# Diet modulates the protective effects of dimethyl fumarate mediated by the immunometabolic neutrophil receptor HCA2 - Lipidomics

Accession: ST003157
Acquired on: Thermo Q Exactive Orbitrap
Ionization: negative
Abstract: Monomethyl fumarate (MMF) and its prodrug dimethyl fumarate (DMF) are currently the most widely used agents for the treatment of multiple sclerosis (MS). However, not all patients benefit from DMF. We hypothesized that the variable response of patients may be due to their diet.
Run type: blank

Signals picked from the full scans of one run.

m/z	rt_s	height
769.764	2000	1.9e4
751.465	2000	1.7e4
700.913	2000	1.5e4
1472.734	2002	2.3e4
1333.144	2002	2.2e4
562.899	2002	2.1e4
1206.771	2002	2.1e4
526.895	2002	1.9e4
521.894	2002	1.6e4
566.130	2003	2.2e4
1098.805	2003	2.1e4
571.870	2003	1.5e4
725.854	2004	2.5e4
916.631	2004	1.7e4
800.863	2004	1.5e4
956.710	2006	2.1e4
604.919	2006	2.0e4
692.448	2006	1.9e4
656.716	2006	1.8e4
448.873	2006	1.6e4
933.827	2007	2.3e4
720.826	2007	1.4e4
582.881	2009	2.3e4
889.830	2009	2.0e4
990.784	2009	2.0e4
1218.783	2009	1.5e4
1038.814	2010	2.7e4
1071.823	2010	2.6e4
1201.788	2010	2.6e4
1269.772	2010	2.6e4
1334.147	2010	2.1e4
856.801	2010	2.1e4
808.881	2010	1.8e4
809.720	2011	2.2e4
599.882	2011	2.0e4
636.761	2011	1.8e4
1767.957	2011	1.7e4
448.909	2011	1.3e4
469.782	2013	2.6e4
674.726	2013	2.5e4
1069.797	2013	2.2e4
507.876	2013	2.1e4
688.430	2013	1.7e4
976.848	2014	2.2e4
876.869	2014	2.2e4
760.780	2014	2.0e4
974.822	2014	1.9e4
918.891	2014	1.9e4
702.106	2014	1.9e4
741.733	2014	1.8e4
1025.802	2015	2.2e4
1324.119	2015	2.0e4
770.864	2017	2.3e4
1476.724	2017	2.3e4
740.894	2017	2.1e4
306.919	2017	1.7e4
1422.752	2017	1.6e4
984.744	2017	1.6e4
812.604	2017	1.4e4
908.860	2018	2.6e4
1032.814	2018	2.2e4
851.093	2018	2.2e4
500.854	2018	1.8e4
628.891	2018	1.8e4
906.069	2018	1.6e4
1274.760	2018	1.6e4
991.812	2019	2.7e4
718.857	2019	2.2e4
714.929	2019	2.2e4
1128.898	2019	2.1e4
1196.737	2019	2.1e4
632.926	2019	1.9e4
837.751	2019	1.7e4
599.882	2020	2.8e4
756.505	2020	2.6e4
855.618	2020	2.0e4
497.813	2020	1.5e4
1394.721	2022	2.1e4
721.841	2022	1.9e4
896.754	2022	1.5e4
1150.800	2023	2.6e4
784.536	2023	2.4e4
983.788	2023	2.3e4
896.838	2023	1.9e4
1223.027	2023	1.7e4
492.916	2024	1.7e4
1194.997	2024	1.5e4
1192.760	2026	2.2e4
1038.815	2026	2.1e4
741.732	2027	2.3e4
970.827	2027	2.3e4
821.843	2029	2.5e4
1267.054	2029	2.2e4
828.850	2029	2.1e4
856.800	2029	2.1e4
923.824	2029	2.0e4
857.822	2029	1.9e4
1027.833	2030	2.5e4
1108.896	2030	2.5e4
1364.792	2030	2.0e4
1333.144	2030	1.9e4
723.435	2031	2.8e4
809.721	2031	2.2e4
652.839	2031	2.1e4
650.777	2031	2.0e4
639.340	2031	2.0e4
1295.086	2031	1.9e4
662.382	2033	2.7e4
959.712	2033	2.7e4
662.418	2033	2.5e4
589.880	2033	2.3e4
1022.798	2033	2.3e4
688.741	2033	2.3e4
1128.750	2033	2.2e4
834.558	2033	2.2e4
718.445	2033	2.2e4
774.544	2033	2.0e4
846.585	2033	1.7e4
911.682	2033	1.6e4
717.847	2033	1.5e4
692.792	2034	2.7e4
751.466	2034	2.0e4
789.830	2034	1.9e4
1334.146	2034	1.8e4
410.813	2034	1.7e4
555.840	2034	1.7e4
1030.819	2037	2.7e4
799.823	2037	2.3e4
971.833	2038	2.2e4
634.890	2039	2.5e4
1239.022	2039	2.3e4
1001.814	2039	2.2e4
712.891	2039	2.2e4
1264.727	2039	1.8e4
1206.771	2040	2.7e4
760.862	2040	2.7e4
1283.789	2040	1.8e4
970.341	2040	1.7e4
448.910	2040	1.6e4
1149.790	2042	2.8e4
828.850	2042	2.4e4
906.069	2042	2.0e4
639.837	2042	1.6e4
1112.740	2042	1.5e4
1240.025	2043	2.6e4
1060.764	2043	2.4e4
856.801	2043	2.3e4
1192.758	2043	2.2e4
983.790	2043	2.2e4
1032.814	2043	2.1e4
1069.801	2043	1.8e4
632.925	2043	1.7e4
922.795	2043	1.7e4
963.024	2043	1.5e4
1108.895	2045	2.7e4
1476.719	2045	2.1e4
465.787	2045	1.7e4
838.082	2045	1.7e4
1127.901	2046	2.5e4
1260.741	2046	2.3e4
788.813	2046	2.3e4
604.873	2046	2.1e4
1040.809	2046	2.0e4
1042.807	2046	2.0e4
1462.710	2046	1.9e4
1390.209	2047	2.3e4
393.172	2047	2.1e4
779.497	2047	1.5e4
589.880	2047	1.4e4
908.860	2049	2.1e4
527.872	2049	1.9e4
867.812	2049	1.9e4
692.793	2050	2.1e4
701.446	2050	1.9e4
498.914	2050	1.8e4
702.106	2052	2.4e4
1196.740	2052	2.3e4
672.861	2052	2.3e4
987.069	2052	1.9e4
1084.813	2052	1.8e4
1027.832	2053	2.7e4
1055.786	2053	2.6e4
910.678	2053	2.5e4
1163.806	2053	2.2e4
606.900	2053	1.5e4
1033.810	2053	1.4e4
1095.818	2054	2.5e4
1070.795	2054	2.4e4
935.799	2056	2.4e4
1060.761	2056	2.4e4
480.955	2056	2.1e4
604.919	2056	1.9e4
736.830	2056	1.9e4
740.849	2056	1.7e4
460.331	2056	1.6e4
452.151	2056	1.5e4
944.663	2056	1.5e4
751.466	2057	1.9e4
838.081	2057	1.8e4
311.202	2057	1.6e4
